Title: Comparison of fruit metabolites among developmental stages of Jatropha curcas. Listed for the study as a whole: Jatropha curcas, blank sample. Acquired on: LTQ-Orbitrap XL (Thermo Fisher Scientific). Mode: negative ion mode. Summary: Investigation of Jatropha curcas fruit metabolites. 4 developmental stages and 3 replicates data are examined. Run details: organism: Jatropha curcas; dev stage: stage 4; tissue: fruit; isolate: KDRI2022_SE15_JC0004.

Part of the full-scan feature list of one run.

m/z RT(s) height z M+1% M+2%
813.076 900 8.9e4 - - -
519.170 902 2.2e5 - - -
225.087 902 8.5e4 - - -
281.098 904 5.6e5 - - -
564.228 904 3.8e5 - - -
366.082 904 2.6e5 - - -
832.497 904 1.3e5 1 53 -
442.065 904 1.3e5 - - -
302.064 904 1.2e5 - - -
694.226 904 1.0e5 - - -
475.144 904 9.1e4 - - -
429.139 904 8.3e4 - - -
254.079 906 7.0e5 1 7 30
264.108 906 3.9e5 - - -
528.228 906 2.5e5 - - -
398.165 906 2.1e5 1 19 -
1048.428 906 2.0e5 1 42 -
308.098 906 1.2e5 - - -
587.207 906 1.2e5 - - -
286.090 906 1.0e5 - - -
362.145 906 9.2e4 - - -
401.108 909 4.7e5 1 16 -
414.139 909 3.2e5 - - -
498.218 909 1.4e5 - - -
228.051 909 7.9e4 - - -
143.035 911 3.6e5 - - -
550.176 911 2.0e5 - - -
628.216 911 1.1e5 - - -
345.082 911 1.1e5 - - -
889.245 911 8.1e4 - - -
325.113 911 7.7e4 - - -
544.138 912 4.6e5 1 26 -
551.035 912 2.6e5 - - -
369.045 912 1.4e5 - - -
241.035 912 1.3e5 - - -
569.171 912 1.2e5 - - -
421.061 912 8.9e4 - - -
1295.715 912 8.2e4 1 76 -
151.040 914 6.2e5 - - -
680.175 914 5.3e5 1 31 -
169.014 914 4.9e5 - - -
377.072 914 4.0e5 - - -
315.108 914 2.8e5 - - -
527.103 914 2.8e5 - - -
367.043 914 2.5e5 - - -
255.062 914 2.2e5 - - -
391.066 914 2.0e5 - - -
414.998 914 1.9e5 - - -
394.062 914 1.8e5 - - -
416.995 914 1.2e5 - - -
553.032 914 1.2e5 - - -
381.139 914 1.2e5 - - -
121.029 914 1.2e5 - - -
1025.355 914 1.0e5 1 54 -
375.092 914 9.4e4 - - -
664.216 914 8.7e4 - - -
361.113 914 7.9e4 - - -
669.093 916 9.2e4 - - -
483.076 918 3.1e5 - - -
230.012 918 9.9e4 - - -
425.165 920 3.0e5 - - -
529.155 920 1.4e5 1 41 -
385.081 920 9.8e4 - - -
1076.300 920 8.9e4 - - -
199.069 920 7.2e4 - - -
876.327 921 4.0e5 - - -
439.054 921 3.0e5 - - -
351.129 921 2.4e5 - - -
1147.690 921 2.0e5 - - -
1450.793 921 1.4e5 - - -
373.113 921 1.3e5 - - -
505.155 921 1.2e5 - - -
575.117 921 1.1e5 - - -
341.090 923 5.3e5 1 12 -
563.160 923 2.0e5 - - -
144.992 923 8.1e4 - - -
721.175 925 2.9e5 - - -
648.221 925 1.4e5 1 30 -
519.081 925 7.9e4 - - -
759.197 927 3.7e5 1 32 -
868.240 927 3.5e5 2 92 -
331.103 927 2.5e5 - - -
680.211 927 1.8e5 - - -
245.066 927 1.6e5 - - -
184.061 927 1.3e5 - - -
480.143 928 3.9e5 1 20 -
395.155 928 2.7e5 - - -
867.232 928 1.7e5 2 59 -
351.003 928 1.1e5 - - -
961.360 928 1.0e5 - - -
913.238 928 7.9e4 - - -
381.139 930 7.0e5 1 15 -
818.075 930 2.1e5 - - -
1321.645 930 1.5e5 - - -
474.106 930 1.3e5 - - -
730.248 930 8.2e4 - - -
414.103 932 5.8e5 1 22 -
478.127 932 1.6e5 - - -
206.045 932 1.5e5 - - -
368.098 932 1.3e5 - - -
